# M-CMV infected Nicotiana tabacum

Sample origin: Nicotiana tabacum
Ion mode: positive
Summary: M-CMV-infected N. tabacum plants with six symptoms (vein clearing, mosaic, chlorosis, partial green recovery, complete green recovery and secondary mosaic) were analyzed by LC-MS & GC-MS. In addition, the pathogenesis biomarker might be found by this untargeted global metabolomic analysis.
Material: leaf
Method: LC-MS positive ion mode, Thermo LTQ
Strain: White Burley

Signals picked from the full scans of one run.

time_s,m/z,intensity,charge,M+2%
238,489.2,1.9e4,1,-
239,218.1,2.9e4,-,-
239,446.3,1.6e4,-,-
239,303.4,5.6e4,-,-
240,320.1,3.9e4,-,-
240,604.2,2.5e4,-,-
240,323.2,2.3e4,-,-
240,299.4,2.1e4,-,-
240,321.1,1.5e4,-,-
240,528.3,1.5e4,-,-
240,401.3,1.3e4,-,-
240,387.3,1.1e4,-,-
240,318.3,4.5e4,-,-
240,262.2,1.8e4,-,-
240,388.2,1.7e4,-,-
240,527.5,1.3e4,-,-
240,520.4,1.1e4,-,-
241,221.3,4.3e4,-,-
241,290.0,2.2e4,-,-
241,398.4,1.4e4,-,-
241,399.4,1.3e4,-,-
241,394.4,1.2e4,-,-
241,187.1,3.6e4,-,-
241,452.4,1.4e4,-,-
242,282.1,4.4e4,-,-
242,224.1,4.2e4,-,-
242,225.2,3.3e4,-,-
242,287.1,3.2e4,-,-
242,247.2,1.6e4,-,-
242,454.4,1.6e4,-,-
242,308.2,2.5e4,-,-
242,346.2,1.7e4,-,-
243,86.3,2.3e4,-,-
243,321.3,1.5e4,-,-
243,230.2,1.2e4,-,-
243,390.0,1.1e4,-,-
243,246.1,4.1e4,-,-
243,459.4,2.9e4,1,-
243,481.4,2.2e4,-,-
243,251.2,1.9e4,-,-
243,458.7,1.3e4,-,-
243,347.3,1.2e4,-,-
243,526.3,1.1e4,-,-
244,459.2,2.6e4,1,-
244,845.5,1.7e4,-,-
244,533.6,1.6e4,-,-
244,368.4,1.2e4,-,-
244,373.3,1.1e4,-,-
244,823.3,5.5e4,1,14
244,292.3,1.5e4,-,-
244,80.2,1.1e4,-,-
245,340.4,3.0e4,-,-
245,192.1,2.0e4,-,-
245,341.4,1.4e4,-,-
245,534.3,1.3e4,-,-
245,404.4,5.1e4,1,-
245,294.3,2.4e4,-,-
245,392.2,2.8e4,-,-
245,308.2,2.5e4,-,-
246,179.2,1.8e4,-,-
246,283.2,1.3e4,-,-
246,837.4,1.3e4,-,-
247,843.4,3.7e4,1,-
247,837.9,2.5e4,-,-
247,249.2,2.4e4,-,-
247,101.0,1.8e4,-,-
247,146.1,1.5e4,-,-
247,269.2,1.4e4,-,-
247,359.3,1.3e4,-,-
247,244.0,5.6e4,1,-
247,268.2,2.3e4,-,-
247,354.3,1.4e4,-,-
247,839.2,1.3e4,-,-
248,162.1,1.3e4,-,-
248,298.2,1.2e4,-,-
248,469.4,1.2e4,-,-
248,820.6,1.1e4,-,-
248,446.4,1.1e4,-,-
249,482.8,2.4e4,-,-
249,374.3,3.3e4,-,-
250,778.4,1.1e4,-,-
250,492.3,1.7e4,-,-
250,600.0,1.6e4,-,-
250,209.1,4.8e4,-,-
250,599.3,2.4e4,-,-
250,897.9,1.6e4,1,-
250,520.2,1.4e4,-,-
250,538.0,1.1e4,-,-
251,277.3,2.8e4,-,-
251,525.5,1.3e4,-,-
251,299.3,4.6e4,-,-
251,241.2,3.8e4,-,-
251,216.3,3.2e4,-,-
251,389.3,2.3e4,-,-
251,412.5,2.2e4,-,-
251,505.4,1.7e4,1,-
251,752.2,1.6e4,-,-
251,242.2,1.3e4,-,-
251,411.4,1.3e4,-,-
252,483.3,3.9e4,1,12
252,353.3,3.4e4,-,-
252,331.2,1.5e4,-,-
252,482.4,1.5e4,-,-
252,805.5,1.3e4,1,-
252,462.3,1.2e4,-,-
252,390.6,1.4e4,-,-
252,363.2,1.3e4,-,-
252,611.4,1.1e4,-,-
253,347.2,1.5e4,-,-
253,536.2,1.4e4,-,-
253,402.1,4.4e4,1,-
253,200.1,3.6e4,-,-
253,287.2,1.7e4,-,-
254,194.1,5.6e4,-,-
254,218.1,3.0e4,-,-
254,226.1,1.9e4,-,-
254,357.2,1.5e4,-,-
254,254.2,1.4e4,-,-
254,432.4,1.2e4,-,-
254,522.4,2.0e4,-,-
254,523.4,1.5e4,-,-
254,240.2,1.4e4,-,-
254,489.5,1.2e4,-,-
254,282.2,1.2e4,-,-
254,845.8,1.2e4,-,-
254,524.4,1.1e4,-,-
254,333.3,1.1e4,-,-
254,390.2,4.5e4,-,-
254,250.2,3.4e4,-,-
254,446.5,2.1e4,-,-
254,396.4,1.9e4,-,-
254,395.3,1.6e4,-,-
254,255.2,1.6e4,-,-
255,389.3,2.0e4,-,-
255,327.3,1.2e4,-,-
255,309.2,2.8e4,-,-
255,744.3,1.4e4,1,-
255,176.1,1.1e4,-,-
256,238.2,3.3e4,-,-
256,105.2,3.0e4,-,-
256,86.3,3.0e4,-,-
256,367.4,2.2e4,-,-
256,260.2,2.1e4,-,-
256,362.2,2.3e4,-,-
256,129.1,2.2e4,-,-
257,346.3,1.1e4,-,-
257,433.3,3.1e4,-,-
257,268.1,2.3e4,-,-
257,954.6,1.7e4,1,-
257,645.6,1.6e4,-,-
257,298.3,1.1e4,-,-
258,749.6,1.4e4,-,-
258,709.1,1.2e4,-,-
259,244.3,1.1e4,-,-
259,283.2,1.7e4,-,-
259,317.4,1.6e4,-,-
259,265.3,1.3e4,-,-
259,519.3,1.1e4,-,-
260,301.3,6.1e4,-,-
260,334.4,5.8e4,1,11
260,390.3,3.2e4,-,-
260,208.2,2.8e4,-,-
260,405.3,2.7e4,-,-
260,389.4,2.0e4,-,-
260,406.3,1.8e4,-,-
260,226.2,1.6e4,-,-
260,327.3,1.4e4,-,-
260,404.3,1.3e4,-,-
261,360.3,4.2e4,-,-
261,488.1,3.4e4,1,-
261,381.4,2.4e4,-,-
261,286.3,2.2e4,-,-
261,493.3,2.2e4,1,-
261,300.4,1.8e4,-,-
261,315.3,1.1e4,-,-
261,330.3,2.4e4,-,-
261,303.4,2.1e4,-,-
261,331.3,1.8e4,-,-
261,375.3,1.3e4,-,-
261,378.5,1.3e4,-,-
261,178.1,1.2e4,-,-
262,352.0,5.2e4,1,-
262,312.3,1.3e4,-,-
262,377.3,2.4e4,-,-
262,355.2,1.2e4,-,-
263,189.1,2.4e4,-,-
263,422.4,1.1e4,-,-
263,220.1,2.8e4,-,-
263,222.1,1.4e4,-,-
263,752.1,1.2e4,-,-
263,547.7,5.4e4,1,16
263,225.2,1.6e4,-,-
264,428.2,2.3e4,1,-
264,262.3,1.1e4,-,-
264,578.9,1.2e4,-,-
264,461.7,1.1e4,-,-
265,976.5,1.1e4,-,-
265,92.2,1.3e4,-,-
265,380.3,1.2e4,-,-
265,385.4,1.1e4,-,-
